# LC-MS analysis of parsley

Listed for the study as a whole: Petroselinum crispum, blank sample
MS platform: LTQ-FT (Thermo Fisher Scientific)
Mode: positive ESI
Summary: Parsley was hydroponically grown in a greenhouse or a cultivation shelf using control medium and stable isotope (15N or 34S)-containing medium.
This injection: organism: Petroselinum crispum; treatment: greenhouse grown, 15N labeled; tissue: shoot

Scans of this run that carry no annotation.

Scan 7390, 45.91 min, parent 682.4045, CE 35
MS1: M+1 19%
```text
234.993/1438
278.886/1073
323.058/1171
367.014/1120
410.986/461
587.074/1194
628.545/1959
629.250/9999
```

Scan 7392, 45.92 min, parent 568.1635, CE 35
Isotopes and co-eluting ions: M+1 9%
```text
270.986/5082
272.071/9999
273.144/6020
274.203/4318
404.206/432
406.278/857
432.946/442
434.067/2661
435.275/4028
436.079/6581
```

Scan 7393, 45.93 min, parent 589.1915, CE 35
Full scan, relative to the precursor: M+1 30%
```text
311.212/3813
323.102/4365
335.255/1025
365.140/932
377.287/1621
443.157/1234
523.117/2488
541.126/3049
559.144/9999
571.227/2534
```

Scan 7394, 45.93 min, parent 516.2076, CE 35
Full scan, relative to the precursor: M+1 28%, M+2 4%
```text
162.947/5620
168.885/415
186.999/443
247.077/312
252.932/644
270.952/3012
288.883/9999
307.067/7055
498.333/419
```

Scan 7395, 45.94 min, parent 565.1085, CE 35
```text
271.056/9999
403.198/343
433.044/4104
```

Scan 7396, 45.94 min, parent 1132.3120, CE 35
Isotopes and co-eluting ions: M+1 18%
```text
632.221/9999
869.088/5004
939.186/8925
1002.168/4843
1088.599/2697
```

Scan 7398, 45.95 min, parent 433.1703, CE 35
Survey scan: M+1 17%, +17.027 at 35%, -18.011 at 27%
```text
139.039/840
184.986/526
271.042/9999
276.923/323
397.056/1365
398.124/712
415.090/628
```

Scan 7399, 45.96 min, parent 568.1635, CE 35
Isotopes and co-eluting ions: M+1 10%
```text
271.116/5688
272.102/9999
273.042/6157
274.089/5375
404.469/449
406.244/512
433.070/448
434.076/2605
435.088/2571
436.170/8593
```

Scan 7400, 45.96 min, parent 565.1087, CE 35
```text
271.053/9999
403.195/337
433.040/4035
```

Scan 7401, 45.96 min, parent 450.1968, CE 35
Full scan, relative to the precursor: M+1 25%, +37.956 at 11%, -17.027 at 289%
```text
167.109/367
274.311/358
289.120/353
304.351/491
388.253/381
396.728/371
414.791/1141
415.435/627
432.351/2163
433.055/9999
```

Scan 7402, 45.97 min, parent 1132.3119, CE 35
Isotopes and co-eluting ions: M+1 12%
```text
632.652/1636
909.434/1805
955.019/2990
1116.752/9999
```

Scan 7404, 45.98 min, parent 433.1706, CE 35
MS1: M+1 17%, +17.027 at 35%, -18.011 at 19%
```text
139.051/856
157.080/335
173.015/333
185.119/424
271.068/9999
397.007/327
398.023/671
415.073/516
```

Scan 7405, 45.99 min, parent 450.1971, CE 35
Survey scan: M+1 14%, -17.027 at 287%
```text
365.343/332
414.679/1733
433.075/9999
```

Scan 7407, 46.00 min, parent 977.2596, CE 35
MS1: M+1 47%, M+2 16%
```text
667.156/9999
704.119/7851
846.439/2873
```

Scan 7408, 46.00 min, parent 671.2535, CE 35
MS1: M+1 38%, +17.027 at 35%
```text
468.254/1443
469.214/2162
495.303/2693
509.302/1703
512.416/1438
621.476/2141
627.271/7314
634.888/2362
652.696/6591
653.322/9999
```

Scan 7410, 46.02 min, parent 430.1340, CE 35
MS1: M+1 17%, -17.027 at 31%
```text
300.991/3913
305.061/3120
323.287/4106
347.300/5849
365.269/3357
395.072/5268
411.037/6327
416.178/9999
```

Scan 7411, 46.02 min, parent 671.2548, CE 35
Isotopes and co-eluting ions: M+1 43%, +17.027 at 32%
```text
455.136/997
468.413/670
469.372/544
489.468/620
513.023/639
568.247/568
626.109/850
627.020/2014
635.294/1415
653.048/9999
```

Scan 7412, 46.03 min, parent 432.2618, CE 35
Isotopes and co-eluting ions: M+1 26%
```text
233.085/2622
277.162/2920
278.825/1031
295.336/927
309.206/920
396.313/1821
397.082/9267
400.344/1262
409.145/1594
415.345/9999
```

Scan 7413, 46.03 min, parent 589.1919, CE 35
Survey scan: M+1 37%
```text
292.208/6284
397.471/5454
402.224/4431
427.278/4160
442.538/7397
443.253/9999
475.305/4033
497.347/5414
561.495/4416
572.200/4111
```

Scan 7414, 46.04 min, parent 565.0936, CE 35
```text
271.059/9999
433.112/4265
```

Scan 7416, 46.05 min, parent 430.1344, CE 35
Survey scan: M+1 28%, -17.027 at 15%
```text
248.918/5214
265.134/5532
313.340/2245
331.235/6157
383.063/6000
391.336/9999
```

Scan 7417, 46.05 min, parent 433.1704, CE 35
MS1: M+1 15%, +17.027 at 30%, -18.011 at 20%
```text
271.017/3379
272.062/9999
416.086/565
```

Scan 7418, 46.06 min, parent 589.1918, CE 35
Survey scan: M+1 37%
```text
175.092/4143
312.029/4001
377.325/7450
417.995/4260
543.764/4426
555.291/8280
558.196/3501
560.279/9784
571.657/9999
580.542/3950
```

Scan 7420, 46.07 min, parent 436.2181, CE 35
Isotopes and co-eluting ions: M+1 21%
```text
271.281/3845
272.110/7543
273.070/6342
274.047/9999
301.327/879
340.061/371
377.235/395
393.311/383
418.242/1477
```

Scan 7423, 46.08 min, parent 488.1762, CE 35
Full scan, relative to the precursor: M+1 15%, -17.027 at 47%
```text
162.937/1470
267.307/929
288.797/3191
306.829/7485
356.419/1066
384.289/1360
452.466/1137
460.376/1047
470.400/9999
471.162/4472
```

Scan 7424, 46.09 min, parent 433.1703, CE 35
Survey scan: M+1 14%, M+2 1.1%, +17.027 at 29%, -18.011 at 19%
```text
271.080/4394
272.017/9999
```

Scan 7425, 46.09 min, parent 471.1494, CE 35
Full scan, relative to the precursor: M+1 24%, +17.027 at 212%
```text
164.894/8232
182.979/2407
223.267/5834
263.087/2571
291.243/1966
309.370/5092
355.170/3274
427.272/7865
435.424/3103
453.326/9999
```

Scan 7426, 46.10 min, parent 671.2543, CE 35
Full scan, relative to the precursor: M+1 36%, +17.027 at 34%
```text
208.941/4250
339.174/2009
357.188/7778
470.463/1806
495.651/1788
518.281/1640
582.426/2942
615.439/2429
654.129/9999
655.372/6835
```

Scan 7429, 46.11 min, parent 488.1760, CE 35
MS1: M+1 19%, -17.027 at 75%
```text
306.927/5087
334.745/1562
335.863/1623
356.327/2866
413.110/1542
452.071/1882
453.046/1881
469.324/2203
470.438/9999
471.688/1640
```

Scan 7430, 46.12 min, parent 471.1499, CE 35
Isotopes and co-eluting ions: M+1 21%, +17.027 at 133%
```text
165.112/4377
182.996/1455
222.937/1604
259.142/1063
309.123/2976
327.081/1918
355.232/2876
427.269/3735
434.895/1443
453.329/9999
```

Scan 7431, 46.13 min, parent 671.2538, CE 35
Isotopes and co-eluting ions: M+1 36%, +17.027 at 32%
```text
209.015/2793
357.141/4877
495.354/2234
496.167/2242
590.834/1903
636.090/2505
640.419/3064
653.584/3459
654.288/9999
655.429/5595
```

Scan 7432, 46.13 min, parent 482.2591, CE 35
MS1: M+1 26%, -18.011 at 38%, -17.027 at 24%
```text
320.369/6025
335.304/5371
337.905/5073
418.969/8446
423.219/5683
437.194/9501
438.066/7299
440.330/6078
465.265/9999
```

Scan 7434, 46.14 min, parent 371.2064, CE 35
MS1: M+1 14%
```text
132.833/1172
191.093/2729
240.239/1439
251.153/2198
269.207/928
324.938/1006
344.381/846
353.123/9999
355.221/924
362.248/3447
```

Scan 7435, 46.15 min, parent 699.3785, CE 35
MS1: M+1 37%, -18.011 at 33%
```text
271.119/3274
403.125/1946
405.111/2597
566.488/3078
567.178/5082
579.366/1553
625.494/1644
663.264/5790
667.285/2289
681.275/9999
```

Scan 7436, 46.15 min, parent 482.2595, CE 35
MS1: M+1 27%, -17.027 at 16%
```text
140.027/1914
167.045/2544
320.352/5122
353.802/2337
381.147/5463
435.340/2978
438.365/3833
454.387/2807
455.265/9999
468.392/1937
```

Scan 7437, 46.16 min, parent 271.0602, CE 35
```text
119.032/773
120.974/952
145.033/2098
152.951/9999
163.029/519
203.056/2685
225.013/3569
229.036/3256
243.206/920
253.209/623
```

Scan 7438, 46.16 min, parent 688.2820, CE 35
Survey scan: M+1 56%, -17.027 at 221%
```text
327.193/777
345.145/1363
453.201/1008
471.267/8012
488.961/6459
507.060/9999
532.404/437
653.474/467
669.621/1479
670.512/2074
```

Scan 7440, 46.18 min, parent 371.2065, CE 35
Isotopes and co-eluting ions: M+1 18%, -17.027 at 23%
```text
120.934/1197
142.979/1649
191.233/1120
203.000/1205
297.123/1120
339.311/2317
342.314/1053
343.153/1096
352.219/1463
353.192/9999
```

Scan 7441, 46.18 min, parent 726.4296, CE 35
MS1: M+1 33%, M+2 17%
```text
235.007/1108
278.963/1074
301.086/606
302.134/604
322.990/878
367.004/986
411.131/597
455.000/333
630.975/1024
673.151/9999
```

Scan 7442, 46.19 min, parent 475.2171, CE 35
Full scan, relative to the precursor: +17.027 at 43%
```text
147.188/629
208.905/665
227.128/9999
299.064/820
313.108/663
335.041/579
439.112/1601
440.193/2668
457.157/3476
458.296/1308
```

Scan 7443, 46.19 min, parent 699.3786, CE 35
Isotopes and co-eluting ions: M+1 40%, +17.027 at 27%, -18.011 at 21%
```text
271.221/2488
319.115/2096
405.350/5156
435.174/2590
567.124/5585
602.818/2217
645.942/4777
663.430/2082
680.606/3713
681.281/9999
```

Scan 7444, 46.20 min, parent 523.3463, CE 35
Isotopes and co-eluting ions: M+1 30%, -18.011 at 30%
```text
347.331/2744
349.385/1456
361.004/2937
437.140/1512
440.664/2397
461.089/3061
463.229/1428
479.320/1749
505.117/9999
514.949/1720
```

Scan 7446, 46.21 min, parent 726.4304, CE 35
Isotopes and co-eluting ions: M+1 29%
```text
235.010/1200
278.921/1027
301.168/967
302.205/705
322.964/879
367.028/1153
411.150/551
630.940/1434
673.054/9999
```

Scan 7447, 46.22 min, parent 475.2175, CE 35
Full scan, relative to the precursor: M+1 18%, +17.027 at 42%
```text
146.999/1749
227.167/9999
271.102/1152
337.111/1650
357.225/1249
431.103/1116
439.162/7836
440.161/2888
447.473/2358
457.165/7323
```

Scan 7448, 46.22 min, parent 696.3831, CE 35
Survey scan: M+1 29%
```text
235.070/1369
278.943/1123
292.997/600
322.934/795
336.933/582
367.034/558
554.937/699
642.360/1413
643.019/9999
678.261/1185
```

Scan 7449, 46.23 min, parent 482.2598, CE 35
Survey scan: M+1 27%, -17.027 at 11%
```text
162.972/1496
173.089/1869
320.386/4587
321.009/5815
334.233/1379
338.891/9999
358.241/1137
399.259/899
448.724/873
466.263/1125
```

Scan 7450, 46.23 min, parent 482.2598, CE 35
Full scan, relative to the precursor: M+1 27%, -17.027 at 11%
```text
155.088/2113
173.109/3659
303.270/1495
320.891/9291
338.365/5239
339.015/9999
436.220/1555
440.289/2580
466.207/4965
475.342/2032
```

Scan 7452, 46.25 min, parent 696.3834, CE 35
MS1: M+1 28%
```text
235.059/1135
249.019/858
278.996/870
293.162/623
322.987/696
336.920/644
381.045/674
615.042/737
642.880/9999
678.289/735
```

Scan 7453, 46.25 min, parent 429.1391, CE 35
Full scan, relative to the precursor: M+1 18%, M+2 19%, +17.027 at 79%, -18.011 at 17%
```text
211.268/4487
217.103/5165
267.292/9999
283.149/4060
341.135/8886
359.204/5864
388.266/4233
393.145/9706
411.163/4294
412.140/4365
```

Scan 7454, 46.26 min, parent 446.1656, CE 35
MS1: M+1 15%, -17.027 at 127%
```text
173.072/2575
181.021/1305
205.026/5947
247.113/2588
378.951/1304
393.129/2964
410.738/946
428.375/9999
429.147/6977
436.986/1503
```

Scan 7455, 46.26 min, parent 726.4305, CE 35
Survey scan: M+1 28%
```text
234.967/1523
278.894/1479
323.017/1172
367.062/1385
411.000/890
630.999/1473
631.990/812
672.564/1443
673.197/9999
674.113/6010
```

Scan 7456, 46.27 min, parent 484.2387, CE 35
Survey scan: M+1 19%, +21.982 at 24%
```text
248.305/1144
275.168/1059
321.140/2729
338.381/2309
339.115/3276
344.942/1957
440.017/2795
457.119/1210
466.190/9999
467.225/1966
```

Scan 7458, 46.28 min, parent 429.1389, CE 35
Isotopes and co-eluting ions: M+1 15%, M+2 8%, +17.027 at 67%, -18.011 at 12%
```text
234.900/2396
246.853/2492
248.791/3186
341.224/3540
367.743/3288
368.902/7055
393.328/3635
410.704/9887
411.489/9999
414.074/2224
```

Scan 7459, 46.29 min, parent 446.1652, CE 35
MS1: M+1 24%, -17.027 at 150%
```text
173.032/1373
181.059/1110
205.005/5043
223.071/2001
247.044/2644
374.974/1104
393.030/8437
410.876/3647
428.355/1907
429.042/9999
```

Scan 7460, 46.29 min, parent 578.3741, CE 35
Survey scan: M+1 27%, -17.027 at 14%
```text
308.990/368
560.683/1178
561.310/9999
```

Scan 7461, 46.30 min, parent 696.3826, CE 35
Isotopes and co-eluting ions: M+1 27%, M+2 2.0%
```text
235.071/1413
278.922/964
317.138/837
336.898/907
403.175/1042
642.369/2617
643.017/9999
644.021/2910
678.300/936
679.261/1018
```

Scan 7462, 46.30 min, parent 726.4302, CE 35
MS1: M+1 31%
```text
234.977/1237
279.009/1268
301.071/737
322.972/1248
367.007/1576
410.836/724
631.004/1428
632.140/690
673.131/9999
674.099/6401
```

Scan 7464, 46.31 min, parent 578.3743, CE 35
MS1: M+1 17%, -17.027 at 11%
```text
221.009/310
309.173/319
473.284/305
561.121/9999
```

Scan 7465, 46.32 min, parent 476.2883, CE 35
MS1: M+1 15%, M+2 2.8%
```text
147.058/361
191.067/344
235.046/890
279.083/362
398.876/312
440.970/9999
```

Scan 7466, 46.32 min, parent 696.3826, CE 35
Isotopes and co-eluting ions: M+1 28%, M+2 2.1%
```text
235.078/1057
248.969/590
279.008/604
317.152/644
322.928/771
380.847/539
403.211/539
642.922/9999
644.028/1371
678.273/863
```

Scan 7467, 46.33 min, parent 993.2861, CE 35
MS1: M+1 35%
```text
366.239/1892
571.054/3488
742.194/3237
783.714/2983
795.452/1761
811.003/3125
829.694/2143
831.207/9999
861.383/2479
956.920/6244
```

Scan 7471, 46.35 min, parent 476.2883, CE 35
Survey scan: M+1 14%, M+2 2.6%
```text
147.042/310
191.012/325
234.956/624
278.951/487
322.993/394
440.980/9999
```

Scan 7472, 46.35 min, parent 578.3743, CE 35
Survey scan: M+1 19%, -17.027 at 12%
```text
309.155/488
473.236/366
561.191/9999
562.261/6069
```

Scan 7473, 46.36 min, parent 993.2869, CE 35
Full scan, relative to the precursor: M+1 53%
```text
453.220/1644
493.302/3740
641.448/2164
741.332/2344
816.916/2514
828.906/2235
830.757/1474
831.390/9999
939.499/2159
975.220/5048
```

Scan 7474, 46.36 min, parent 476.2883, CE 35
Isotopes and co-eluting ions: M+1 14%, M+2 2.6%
```text
234.978/552
236.069/465
441.141/3928
442.011/9999
```

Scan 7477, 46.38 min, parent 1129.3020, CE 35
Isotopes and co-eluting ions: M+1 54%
```text
326.997/2263
641.330/3842
869.391/5229
898.018/5209
936.366/8075
953.207/4897
963.097/9999
967.283/5883
```

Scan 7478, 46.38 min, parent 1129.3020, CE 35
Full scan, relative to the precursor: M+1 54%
```text
517.304/2695
798.920/3689
967.377/2695
983.814/4377
998.170/8085
1112.262/9999
```

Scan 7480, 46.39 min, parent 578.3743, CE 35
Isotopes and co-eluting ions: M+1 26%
```text
561.203/9999
562.201/1315
```

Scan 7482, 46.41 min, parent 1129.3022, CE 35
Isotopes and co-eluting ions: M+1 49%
```text
559.360/9999
611.233/2248
913.424/5097
953.359/4409
972.384/6425
1110.835/6030
```

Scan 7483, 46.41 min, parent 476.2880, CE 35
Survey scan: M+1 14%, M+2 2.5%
```text
191.076/310
324.012/396
399.808/398
441.441/2849
442.179/9999
```

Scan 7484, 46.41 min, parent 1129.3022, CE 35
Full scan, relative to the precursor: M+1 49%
```text
327.223/9999
529.188/2300
778.476/4018
918.251/3142
920.051/4528
935.090/5429
936.442/4394
1051.345/3508
1068.467/3899
1112.473/3925
```

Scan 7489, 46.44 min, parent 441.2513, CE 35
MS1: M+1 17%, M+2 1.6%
```text
147.093/6640
191.098/5292
205.091/1894
222.965/1841
235.063/4897
277.056/2007
278.956/4284
321.026/1333
397.284/9999
423.244/5517
```

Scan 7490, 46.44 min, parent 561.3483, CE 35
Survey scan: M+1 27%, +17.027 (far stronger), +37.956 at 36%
```text
177.064/9711
190.860/3935
220.974/6855
265.036/8407
309.048/6342
353.133/6703
429.181/3918
473.084/7187
517.212/9999
543.041/6240
```

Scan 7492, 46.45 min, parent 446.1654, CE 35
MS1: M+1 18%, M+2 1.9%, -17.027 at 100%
```text
206.069/2624
321.171/2683
323.203/3840
357.308/1871
393.687/3383
403.248/2754
419.211/1892
429.166/9999
429.973/3635
432.123/2729
```

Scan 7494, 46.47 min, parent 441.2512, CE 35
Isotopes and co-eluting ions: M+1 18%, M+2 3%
```text
147.011/8412
179.152/1669
189.019/1616
191.039/8691
205.139/2683
235.059/6210
278.985/3264
365.012/1582
397.231/9999
423.283/2546
```

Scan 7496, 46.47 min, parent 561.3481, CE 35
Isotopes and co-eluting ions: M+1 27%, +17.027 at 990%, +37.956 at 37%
```text
177.061/9999
221.080/5580
235.034/2790
265.058/6342
309.143/8144
353.064/3750
397.130/4253
473.194/6459
517.077/9643
543.178/3442
```

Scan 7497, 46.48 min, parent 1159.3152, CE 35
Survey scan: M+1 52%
```text
491.656/9999
587.016/4585
837.061/8915
997.811/3684
1026.702/3359
1045.026/2754
```

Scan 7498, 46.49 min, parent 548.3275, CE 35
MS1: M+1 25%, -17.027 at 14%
```text
190.916/1094
234.943/1859
279.146/1351
323.184/1282
366.959/1085
410.979/655
429.260/419
484.952/1545
530.536/494
531.139/9999
```

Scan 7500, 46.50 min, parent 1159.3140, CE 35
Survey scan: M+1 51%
```text
541.639/8974
560.937/6142
953.974/9999
1114.984/5073
```

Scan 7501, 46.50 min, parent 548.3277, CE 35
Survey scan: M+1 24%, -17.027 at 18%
```text
190.891/754
234.998/1737
279.110/1117
322.996/1384
367.031/913
411.207/442
429.133/487
484.897/1395
531.120/9999
```

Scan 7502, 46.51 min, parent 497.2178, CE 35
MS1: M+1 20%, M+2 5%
```text
317.303/392
319.247/356
337.026/626
361.225/9999
377.301/532
443.192/421
451.187/655
453.114/405
460.917/666
479.284/5029
```

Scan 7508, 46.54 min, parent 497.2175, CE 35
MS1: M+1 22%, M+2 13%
```text
335.003/371
361.259/9999
395.386/448
437.216/386
451.228/316
453.344/514
460.720/431
461.399/449
470.838/319
479.328/3271
```

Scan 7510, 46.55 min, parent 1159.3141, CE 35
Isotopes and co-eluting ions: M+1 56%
```text
638.597/2871
727.983/6894
984.514/3891
1098.507/9999
1116.230/5742
```

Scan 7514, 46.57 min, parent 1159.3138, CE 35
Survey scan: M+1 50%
```text
703.591/2254
736.378/3501
852.523/1692
906.448/3745
944.508/3901
980.412/5629
982.913/2248
1094.804/9999
1124.461/4499
1142.531/3703
```

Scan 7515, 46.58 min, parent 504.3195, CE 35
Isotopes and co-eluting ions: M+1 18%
```text
147.028/1802
179.036/462
191.071/2303
222.887/586
234.955/3059
278.924/1736
310.936/359
322.926/1157
398.873/345
441.184/9999
```

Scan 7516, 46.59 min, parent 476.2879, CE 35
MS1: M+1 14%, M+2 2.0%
```text
237.082/354
442.341/1865
443.086/9999
```

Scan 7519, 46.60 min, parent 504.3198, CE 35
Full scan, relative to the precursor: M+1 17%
```text
146.960/1712
179.097/555
191.057/1981
223.014/630
234.965/2612
278.931/1300
322.892/825
398.895/355
440.988/9999
```

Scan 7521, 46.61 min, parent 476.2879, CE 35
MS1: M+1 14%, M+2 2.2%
```text
441.260/430
442.957/9999
```

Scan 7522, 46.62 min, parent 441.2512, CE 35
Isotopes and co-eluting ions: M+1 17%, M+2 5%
```text
146.909/9999
147.901/3142
188.879/2373
191.148/6479
235.034/3239
236.135/5214
382.451/4345
398.111/6054
424.171/4016
433.033/4333
```

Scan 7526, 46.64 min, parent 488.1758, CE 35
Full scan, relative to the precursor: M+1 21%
```text
253.070/6918
318.015/4357
340.249/4812
412.462/3410
416.167/4743
444.166/9999
454.700/4228
469.399/4668
470.220/6386
474.281/4899
```

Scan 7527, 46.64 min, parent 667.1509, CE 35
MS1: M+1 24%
```text
287.088/9999
535.025/4013
```

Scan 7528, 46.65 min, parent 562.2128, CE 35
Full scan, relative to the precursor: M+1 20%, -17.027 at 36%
```text
284.867/1428
309.027/1194
320.120/1487
320.942/6674
338.252/1504
339.026/9999
473.298/1058
517.285/1126
544.078/1025
544.852/2060
```

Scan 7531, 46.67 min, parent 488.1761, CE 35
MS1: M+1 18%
```text
289.095/3235
307.122/9999
318.740/2788
325.369/1721
442.054/2145
458.276/4145
470.162/7841
471.097/2946
474.215/1555
478.490/3901
```

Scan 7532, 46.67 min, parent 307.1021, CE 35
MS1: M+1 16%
```text
126.837/1070
144.894/1543
163.052/1534
186.907/845
205.061/3318
271.011/1254
278.924/685
288.239/1059
289.158/9999
292.221/1771
```

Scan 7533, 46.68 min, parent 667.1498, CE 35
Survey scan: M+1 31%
```text
287.088/9999
535.023/5444
```

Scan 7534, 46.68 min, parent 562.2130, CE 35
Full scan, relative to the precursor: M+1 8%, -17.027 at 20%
```text
176.992/961
284.905/1455
320.114/1033
320.851/9257
338.379/2795
339.015/9999
368.704/1667
460.429/1202
517.155/956
544.391/2385
```

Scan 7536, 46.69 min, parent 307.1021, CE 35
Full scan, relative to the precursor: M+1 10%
```text
121.112/631
145.015/782
205.025/2658
247.262/582
262.872/635
271.306/711
279.199/937
289.021/9999
292.153/3803
293.741/591
```

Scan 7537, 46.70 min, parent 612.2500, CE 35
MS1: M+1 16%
```text
287.968/3857
396.044/4855
429.108/2475
581.709/6367
594.812/3715
597.940/9999
```

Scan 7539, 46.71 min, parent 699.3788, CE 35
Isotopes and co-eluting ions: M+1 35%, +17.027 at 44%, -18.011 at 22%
```text
317.102/3830
318.194/2900
319.170/3813
523.273/1970
541.192/2668
566.325/1422
567.255/3527
663.180/5327
667.294/1655
681.362/9999
```

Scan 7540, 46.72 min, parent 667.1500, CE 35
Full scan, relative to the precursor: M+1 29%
```text
287.066/9999
288.033/6147
535.095/5239
536.092/7065
```

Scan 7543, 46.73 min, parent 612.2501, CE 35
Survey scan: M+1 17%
```text
287.241/3093
318.126/4272
357.242/3632
446.428/1492
450.812/2785
524.078/3774
541.449/6332
552.523/2563
594.430/9999
603.490/2749
```

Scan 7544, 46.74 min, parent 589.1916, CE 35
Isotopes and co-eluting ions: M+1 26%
```text
291.158/3152
311.138/902
323.190/9999
427.175/701
467.236/529
541.236/524
558.613/704
559.302/1247
570.716/810
571.332/1478
```

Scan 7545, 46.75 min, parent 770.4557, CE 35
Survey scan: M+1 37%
```text
234.971/1482
278.954/1312
323.066/1202
367.101/1244
410.970/1208
454.932/627
675.193/1427
716.625/3037
717.275/9999
752.162/476
```

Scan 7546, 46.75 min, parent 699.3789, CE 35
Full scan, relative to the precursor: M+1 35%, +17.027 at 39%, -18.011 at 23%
```text
317.127/9999
318.203/7397
319.132/5082
541.133/1623
566.178/2451
567.025/4218
655.114/1433
663.269/1942
667.086/1980
681.211/8149
```

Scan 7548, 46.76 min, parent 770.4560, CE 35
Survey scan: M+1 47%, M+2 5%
```text
234.986/1080
278.861/1218
323.083/949
367.027/1144
411.200/614
455.073/529
674.979/1416
716.437/1373
717.147/9999
752.198/334
```

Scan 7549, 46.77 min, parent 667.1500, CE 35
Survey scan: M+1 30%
```text
287.080/8407
288.064/6640
289.052/5297
535.019/1841
536.269/3723
537.200/9999
651.345/430
```

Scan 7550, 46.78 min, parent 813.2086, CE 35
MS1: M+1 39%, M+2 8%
```text
271.018/2903
301.169/960
453.172/637
519.111/9999
549.086/1965
651.201/3789
681.056/5165
777.199/825
781.032/709
795.117/3503
```

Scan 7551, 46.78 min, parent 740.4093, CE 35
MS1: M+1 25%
```text
234.900/1050
248.914/817
278.991/973
293.028/778
323.036/700
367.041/900
645.088/651
686.330/1338
687.000/9999
722.279/1368
```

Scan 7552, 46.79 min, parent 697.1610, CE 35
```text
302.093/542
317.092/9999
479.153/423
521.136/366
565.071/3630
611.047/937
```

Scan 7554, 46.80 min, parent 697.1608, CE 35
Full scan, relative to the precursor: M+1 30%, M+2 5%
```text
302.089/619
317.114/9999
479.130/481
521.149/476
565.094/3723
611.126/997
679.249/373
```

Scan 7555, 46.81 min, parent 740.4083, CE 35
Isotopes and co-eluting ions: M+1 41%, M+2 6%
```text
235.043/1243
248.915/657
278.950/835
293.061/709
336.983/704
380.963/673
644.745/735
686.438/2273
687.152/9999
722.267/997
```

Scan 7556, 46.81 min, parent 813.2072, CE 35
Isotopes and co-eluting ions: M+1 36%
```text
271.094/6967
301.101/1855
433.116/1765
519.003/9999
549.164/1847
637.311/1562
650.970/2541
680.895/7055
781.157/1918
795.074/3784
```

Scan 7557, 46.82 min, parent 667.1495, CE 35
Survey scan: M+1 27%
```text
287.071/9613
288.140/7094
289.121/6078
535.056/2031
536.324/4536
537.083/9999
651.336/301
```

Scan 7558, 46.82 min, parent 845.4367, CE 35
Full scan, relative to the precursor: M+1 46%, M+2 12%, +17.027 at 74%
```text
579.273/1213
621.416/4394
683.466/2690
713.328/2035
800.443/1304
801.351/9999
809.411/2469
826.909/4138
827.513/7255
830.836/1205
```

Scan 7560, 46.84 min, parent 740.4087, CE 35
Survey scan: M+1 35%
```text
235.063/1455
249.012/837
278.973/1319
322.877/1274
337.081/1037
367.083/1073
686.262/1252
687.033/9999
688.064/9477
723.346/1616
```

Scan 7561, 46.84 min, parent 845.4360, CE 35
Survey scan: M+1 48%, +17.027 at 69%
```text
303.129/3254
315.166/3220
453.334/2949
579.306/2425
619.583/1992
621.159/4362
671.147/2099
769.627/1874
801.001/7914
827.299/9999
```

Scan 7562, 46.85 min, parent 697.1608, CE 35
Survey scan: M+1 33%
```text
302.037/551
317.145/9999
318.232/1504
479.109/402
521.123/411
565.085/3518
566.151/921
611.057/1083
```

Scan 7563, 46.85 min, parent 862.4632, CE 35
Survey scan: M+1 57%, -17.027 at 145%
```text
699.212/6010
780.144/5424
816.060/3278
817.769/4299
818.468/3222
826.238/4638
826.962/4719
830.402/4336
844.649/9999
845.646/5141
```
